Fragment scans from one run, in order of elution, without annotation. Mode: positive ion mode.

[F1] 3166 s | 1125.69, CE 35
intense [over 50%] | 1067.51
moderate [15 to 50%] | 1107.61
faint [up to 15%] | 996.61, 1097.60

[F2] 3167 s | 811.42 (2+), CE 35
intense [over 50%] | 736.98
moderate [15 to 50%] | 680.26, 788.50, 681.05, 736.36, 1165.63, 666.23
faint [up to 15%] | 722.78, 794.01, 1164.60, 1166.57, 1066.51, 1221.83, 737.94, 728.78, 1222.61, 1065.34, 1223.62

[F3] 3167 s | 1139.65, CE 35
intense [over 50%] | 1081.54
moderate [15 to 50%] | 1121.66
faint [up to 15%] | 1010.58

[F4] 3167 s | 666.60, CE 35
intense [over 50%] | 359.85, 365.07, 501.41, 576.71, 639.50, 412.70, 622.25, 649.23
moderate [15 to 50%] | 415.14, 416.28, 502.24, 549.97, 406.28, 563.47, 399.33, 397.25, 497.45, 617.56, 309.96, 504.40
faint [up to 15%] | 398.62, 539.48, 291.16, 638.62, 221.22, 633.42, 606.33

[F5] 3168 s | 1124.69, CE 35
intense [over 50%] | 1066.60
moderate [15 to 50%] | 1065.74, 1106.65
faint [up to 15%] | 1106.02, 995.57

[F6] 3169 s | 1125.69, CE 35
intense [over 50%] | 1067.60
moderate [15 to 50%] | 1107.69, 1066.77
faint [up to 15%] | 996.70, 1097.67

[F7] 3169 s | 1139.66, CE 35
intense [over 50%] | 1081.54
moderate [15 to 50%] | 1121.57
faint [up to 15%] | 1010.61

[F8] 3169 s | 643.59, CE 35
intense [over 50%] | 625.18
faint [up to 15%] | 431.19, 478.39, 337.46, 333.24, 611.20, 597.32, 429.28, 476.66, 400.58, 195.21, 615.27

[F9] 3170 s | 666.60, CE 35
intense [over 50%] | 501.99, 648.61, 324.39, 657.13, 530.29, 414.11
moderate [15 to 50%] | 647.89, 657.92, 452.30, 635.22, 595.53, 316.40, 439.14, 519.17, 578.13, 501.06, 555.70, 621.04, 547.33, 379.85, 446.18, 549.30, 487.33, 523.33, 471.13, 281.21
faint [up to 15%] | 513.50, 539.50, 552.82, 387.28, 361.28, 454.31, 643.81, 360.08, 335.19, 228.43

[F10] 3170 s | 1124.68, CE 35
intense [over 50%] | 1066.64
moderate [15 to 50%] | 1106.67, 1065.79
faint [up to 15%] | 995.56, 1105.79, 1038.54, 1096.70

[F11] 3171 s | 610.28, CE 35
intense [over 50%] | 449.19, 398.20, 448.16, 397.13
moderate [15 to 50%] | 578.23, 195.17
faint [up to 15%] | 437.22, 577.23, 366.18, 365.20, 436.12, 368.24, 369.29, 236.12, 196.21, 592.14, 593.31

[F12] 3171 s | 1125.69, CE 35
intense [over 50%] | 1067.58
moderate [15 to 50%] | 1107.62
faint [up to 15%] | 1066.50, 996.55, 1039.55, 1097.59

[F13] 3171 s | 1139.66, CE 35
intense [over 50%] | 1081.56
moderate [15 to 50%] | 1121.55
faint [up to 15%] | 1010.49

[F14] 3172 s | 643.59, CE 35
intense [over 50%] | 625.40
moderate [15 to 50%] | 626.43, 431.23, 478.24
faint [up to 15%] | 615.25, 612.55, 415.22, 520.33, 543.07, 619.34, 575.16, 387.14, 289.19, 399.31, 606.23, 450.34, 583.20, 383.58, 628.33, 581.90, 509.46, 313.58, 598.44, 514.31

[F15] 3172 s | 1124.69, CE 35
intense [over 50%] | 1066.61
moderate [15 to 50%] | 1106.63, 1065.82
faint [up to 15%] | 995.60, 1106.01, 1038.62

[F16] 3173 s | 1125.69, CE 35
intense [over 50%] | 1067.65
moderate [15 to 50%] | 1107.64
faint [up to 15%] | 1066.76, 996.57

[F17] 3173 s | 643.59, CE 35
intense [over 50%] | 625.22
moderate [15 to 50%] | 626.62, 431.26
faint [up to 15%] | 615.33, 602.04, 355.30, 365.25, 599.42, 597.31, 478.12, 336.05, 506.24

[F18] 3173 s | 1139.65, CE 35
intense [over 50%] | 1081.57
moderate [15 to 50%] | 1121.59
faint [up to 15%] | 1010.60

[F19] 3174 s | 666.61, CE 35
intense [over 50%] | 657.27, 455.17, 657.98, 611.56, 499.88
moderate [15 to 50%] | 635.72, 649.61, 400.34, 401.97, 531.01, 501.13, 431.08, 573.32, 638.40, 254.15, 413.45, 250.04, 227.26, 541.11, 537.28
faint [up to 15%] | 345.03, 233.13, 519.35, 436.27, 550.49, 372.19, 631.29, 639.29, 360.71

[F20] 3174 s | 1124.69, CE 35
intense [over 50%] | 1066.53
moderate [15 to 50%] | 1106.61
faint [up to 15%] | 995.57

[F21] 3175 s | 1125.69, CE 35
intense [over 50%] | 1067.62
moderate [15 to 50%] | 1107.61
faint [up to 15%] | 1066.70, 996.62, 1039.59

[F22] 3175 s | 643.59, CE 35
intense [over 50%] | 625.26
moderate [15 to 50%] | 431.27, 626.26, 478.25
faint [up to 15%] | 414.33, 450.17, 615.56, 575.36, 597.36, 585.46, 404.97, 569.28, 479.31, 413.05, 234.18, 513.02, 580.22, 398.98

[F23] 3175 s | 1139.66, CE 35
intense [over 50%] | 1081.54
moderate [15 to 50%] | 1121.55

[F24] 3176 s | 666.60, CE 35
intense [over 50%] | 500.18, 501.28, 648.19, 202.38, 649.11, 629.29, 381.34
moderate [15 to 50%] | 501.97, 383.16, 504.41, 461.37, 525.29, 462.52, 273.43, 657.35, 345.29, 579.85, 377.07, 626.54, 594.05, 464.35, 375.40, 490.38, 354.29, 189.23, 358.12, 395.22, 636.16
faint [up to 15%] | 468.61, 397.20, 454.22, 269.06, 471.44, 317.26, 537.42, 597.42

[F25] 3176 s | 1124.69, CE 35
intense [over 50%] | 1066.61
moderate [15 to 50%] | 1106.61, 1065.96
faint [up to 15%] | 995.56, 1038.53, 1096.69

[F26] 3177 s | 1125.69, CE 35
intense [over 50%] | 1067.64
moderate [15 to 50%] | 1107.58, 1066.86
faint [up to 15%] | 996.55, 1097.60, 1039.61

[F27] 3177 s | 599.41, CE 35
intense [over 50%] | 221.22, 581.36, 507.42
moderate [15 to 50%] | 419.35, 543.40, 391.26, 431.35, 387.32, 299.28, 413.14, 263.22, 377.25, 275.21, 365.34, 223.32, 207.33, 287.40, 313.22
faint [up to 15%] | 563.44, 247.25, 195.17, 265.09, 197.01, 209.42, 375.19, 285.19, 181.15, 291.25, 289.12, 203.35, 481.16, 349.29, 359.23, 249.41, 261.22, 414.92

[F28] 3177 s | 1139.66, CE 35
intense [over 50%] | 1081.54
moderate [15 to 50%] | 1121.56
faint [up to 15%] | 1010.45, 1053.61

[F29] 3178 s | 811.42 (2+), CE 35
intense [over 50%] | 736.69, 680.19
moderate [15 to 50%] | 737.44, 1165.49, 788.52, 722.97
faint [up to 15%] | 680.94, 666.53, 1164.47, 1066.46, 794.00, 787.91, 1222.55, 793.26, 1166.55, 1065.42, 727.72, 665.84, 1221.65

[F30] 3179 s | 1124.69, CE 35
intense [over 50%] | 1066.59
moderate [15 to 50%] | 1106.67, 1065.78
faint [up to 15%] | 995.57, 1106.07, 1038.63, 1096.67
